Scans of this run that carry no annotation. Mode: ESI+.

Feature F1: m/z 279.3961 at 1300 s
m/z (Th),Abundance
219.1311,100
149.1224,54
205.1056,33
201.1556,14
133.0231,8
235.2107,7
243.3046,5
151.1170,5
194.0462,5
223.1794,4
187.1170,4

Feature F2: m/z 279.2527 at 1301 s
m/z (Th),Abundance
219.1280,100
149.1377,45
205.0828,26
201.0876,25
204.0879,7
237.2106,4
222.2421,3

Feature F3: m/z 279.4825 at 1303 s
m/z (Th),Abundance
219.1281,100
149.1073,32
205.1727,18
201.1083,18

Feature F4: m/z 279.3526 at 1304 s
m/z (Th),Abundance
219.1425,100
149.1346,58
205.1844,32
201.1434,21
204.7703,7
173.1273,5
261.0233,4
236.2419,4

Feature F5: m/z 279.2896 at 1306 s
m/z (Th),Abundance
219.1337,100
149.1111,31
205.0562,16
201.1111,16
261.0877,6

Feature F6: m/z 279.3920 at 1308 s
m/z (Th),Abundance
219.1539,100
149.1447,36
201.1344,23
205.1550,15
237.1498,3

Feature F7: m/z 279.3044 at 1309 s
m/z (Th),Abundance
219.1369,100
149.1243,63
205.1309,32
201.1163,10
167.1795,7
194.0447,5
261.2597,5
204.7745,5
173.0790,3

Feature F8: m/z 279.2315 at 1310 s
m/z (Th),Abundance
219.0934,100
149.0898,72
205.0990,28
201.1066,14
235.1595,8
237.9607,7
220.9606,7
165.0546,5
191.0545,4
223.1009,3

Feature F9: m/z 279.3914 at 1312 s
m/z (Th),Abundance
219.1550,100
149.1095,44
201.1104,30
205.1935,16
173.1479,4
261.2375,4

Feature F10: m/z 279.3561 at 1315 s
m/z (Th),Abundance
219.1689,100
149.1053,53
204.9573,22
201.1136,13
205.2451,12
203.1775,7
220.2106,5
236.9608,3

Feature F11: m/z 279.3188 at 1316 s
m/z (Th),Abundance
219.1542,100
149.1447,27
205.1062,24
201.1206,11
251.0544,6

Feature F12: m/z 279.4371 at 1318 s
m/z (Th),Abundance
219.1307,100
149.0898,35
201.1578,29
205.1632,12
220.0859,5
167.1148,4
255.9296,4

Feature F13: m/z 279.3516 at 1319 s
m/z (Th),Abundance
219.1518,100
149.0847,38
205.1311,20
201.1697,11

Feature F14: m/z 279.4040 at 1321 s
m/z (Th),Abundance
219.1192,100
149.0846,43
201.1288,26
205.1178,9
204.7844,7
233.0231,6
183.1168,4
276.9295,4

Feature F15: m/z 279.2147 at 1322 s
m/z (Th),Abundance
219.1269,100
149.1333,43
205.1680,24
201.1289,19
233.2159,9
261.1795,4

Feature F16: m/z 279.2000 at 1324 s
m/z (Th),Abundance
219.1399,100
149.0753,69
205.1094,24
201.0762,11
223.2738,4

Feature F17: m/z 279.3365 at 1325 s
m/z (Th),Abundance
219.1243,100
149.1123,24
205.1342,17
201.1625,16
204.8061,5
195.0277,3
219.9308,3
169.1483,3

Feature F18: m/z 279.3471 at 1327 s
m/z (Th),Abundance
219.1398,100
149.1202,39
205.1846,25
201.1250,17
223.1482,3

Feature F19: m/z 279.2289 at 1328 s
m/z (Th),Abundance
219.1481,100
149.1252,40
201.1418,20
205.1116,18

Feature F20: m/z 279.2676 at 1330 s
m/z (Th),Abundance
219.1307,100
149.1525,29
205.1194,15
201.1555,11
263.1794,6

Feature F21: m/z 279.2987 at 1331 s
m/z (Th),Abundance
219.1055,100
149.1322,66
205.1050,47
201.1467,21
243.2401,5
223.2659,4
260.2744,3

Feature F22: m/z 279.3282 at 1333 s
m/z (Th),Abundance
219.1001,100
149.1329,39
205.1125,23
201.0609,7
220.2818,6
223.1721,5
238.1171,4

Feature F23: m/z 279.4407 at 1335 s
m/z (Th),Abundance
219.0864,100
149.1190,53
205.1263,13
201.1176,11
274.8675,5
220.0793,4

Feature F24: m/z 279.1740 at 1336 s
m/z (Th),Abundance
219.1158,100
149.1209,51
205.1279,19
201.1322,9
223.1174,6

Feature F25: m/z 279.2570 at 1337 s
m/z (Th),Abundance
219.1255,100
149.1013,65
205.1274,51
201.0914,10
195.1483,6
191.0231,6
255.9920,5
237.9913,4

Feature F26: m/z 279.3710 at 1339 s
m/z (Th),Abundance
219.1452,100
149.1335,76
201.1015,21
205.1860,18
167.0545,3
261.2467,3
218.2730,3

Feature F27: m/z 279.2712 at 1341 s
m/z (Th),Abundance
219.1069,100
149.1284,29
205.1178,18
201.1068,17

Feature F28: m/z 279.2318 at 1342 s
m/z (Th),Abundance
219.1012,100
149.1379,36
201.1370,25
205.0751,14

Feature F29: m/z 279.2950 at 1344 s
m/z (Th),Abundance
219.1168,100
149.1346,67
222.2277,21
201.0832,15
205.1730,14
194.0858,4

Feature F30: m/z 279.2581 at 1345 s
m/z (Th),Abundance
219.1725,100
149.1265,51
205.1495,19
201.1535,10
220.2103,4
236.2424,4

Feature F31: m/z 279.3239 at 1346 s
m/z (Th),Abundance
219.1253,100
149.0882,56
222.2225,18
201.1332,9
205.1782,7
247.2731,4
260.9726,4
233.2729,4

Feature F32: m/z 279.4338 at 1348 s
m/z (Th),Abundance
219.1686,100
149.1455,28
201.1207,25
205.1330,22
223.2044,5
173.1482,4

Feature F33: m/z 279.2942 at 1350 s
m/z (Th),Abundance
219.1398,100
149.1164,45
205.1259,26
201.1054,16
223.1715,5
222.2301,4

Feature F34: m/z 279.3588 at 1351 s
m/z (Th),Abundance
219.1069,100
205.1313,34
149.1346,27
201.1160,17
220.1749,8
222.2734,5

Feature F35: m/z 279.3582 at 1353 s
m/z (Th),Abundance
219.1378,100
149.1129,57
201.1619,29
222.2420,9
205.1705,7
223.2220,4
191.0685,3

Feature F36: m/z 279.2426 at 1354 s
m/z (Th),Abundance
219.1126,100
149.0847,62
205.1702,29
201.1113,19
261.2321,5
251.1171,3

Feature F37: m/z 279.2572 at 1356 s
m/z (Th),Abundance
219.1227,100
149.1296,57
205.1086,25
201.1553,21
220.1651,5
191.2232,5
243.3045,3
253.9603,3

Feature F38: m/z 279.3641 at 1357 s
m/z (Th),Abundance
219.1629,100
205.0786,36
149.1498,31
201.0564,20
163.1483,6

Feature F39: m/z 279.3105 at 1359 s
m/z (Th),Abundance
219.1230,100
149.1004,49
205.1320,26
201.1341,16
243.1483,4
141.0858,3

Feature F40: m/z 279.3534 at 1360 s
m/z (Th),Abundance
219.1335,100
149.1366,54
204.9794,10
191.1700,10
201.1824,6
223.1293,4
259.8593,4
200.8996,3

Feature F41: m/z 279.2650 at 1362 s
m/z (Th),Abundance
219.1084,100
149.1404,32
201.1403,29
205.1458,10
204.8351,8
243.2607,7

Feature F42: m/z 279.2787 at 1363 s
m/z (Th),Abundance
219.1060,100
149.1059,40
205.1575,35
201.0736,21
233.0580,7

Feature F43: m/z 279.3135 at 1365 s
m/z (Th),Abundance
219.1087,100
149.1361,67
201.0992,29
205.1167,16
261.2934,6
223.1763,5
171.1169,5
260.1795,4

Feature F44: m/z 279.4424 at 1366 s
m/z (Th),Abundance
219.1289,100
149.0960,33
201.0508,18
205.0730,17

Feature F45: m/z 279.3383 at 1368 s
m/z (Th),Abundance
219.1174,100
149.0946,58
201.0936,30
205.1081,22
179.1483,6
220.1485,3

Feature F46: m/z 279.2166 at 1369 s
m/z (Th),Abundance
219.1373,100
149.1212,53
201.0885,28
205.1369,11
204.7735,5
223.2748,4
159.9916,3

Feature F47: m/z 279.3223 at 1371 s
m/z (Th),Abundance
219.1191,100
149.1407,40
205.0952,33
201.0905,13
261.2764,4

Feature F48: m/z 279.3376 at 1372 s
m/z (Th),Abundance
219.1210,100
149.1173,33
201.1243,18
205.0958,14

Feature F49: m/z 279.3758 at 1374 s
m/z (Th),Abundance
219.1726,100
149.1046,31
201.1295,25
205.1397,12

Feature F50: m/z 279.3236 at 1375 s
m/z (Th),Abundance
219.0959,100
149.1091,30
205.1349,16
238.0477,5
263.0859,5
201.1432,4

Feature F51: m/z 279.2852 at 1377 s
m/z (Th),Abundance
219.1502,100
149.1299,66
201.1119,35
205.1013,27
261.3293,5
243.2108,5
173.1437,4
155.1169,3

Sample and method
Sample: method: positive mode, ion trap; run type: blank
Project: C.lacinia e T. diversifolia
MassIVE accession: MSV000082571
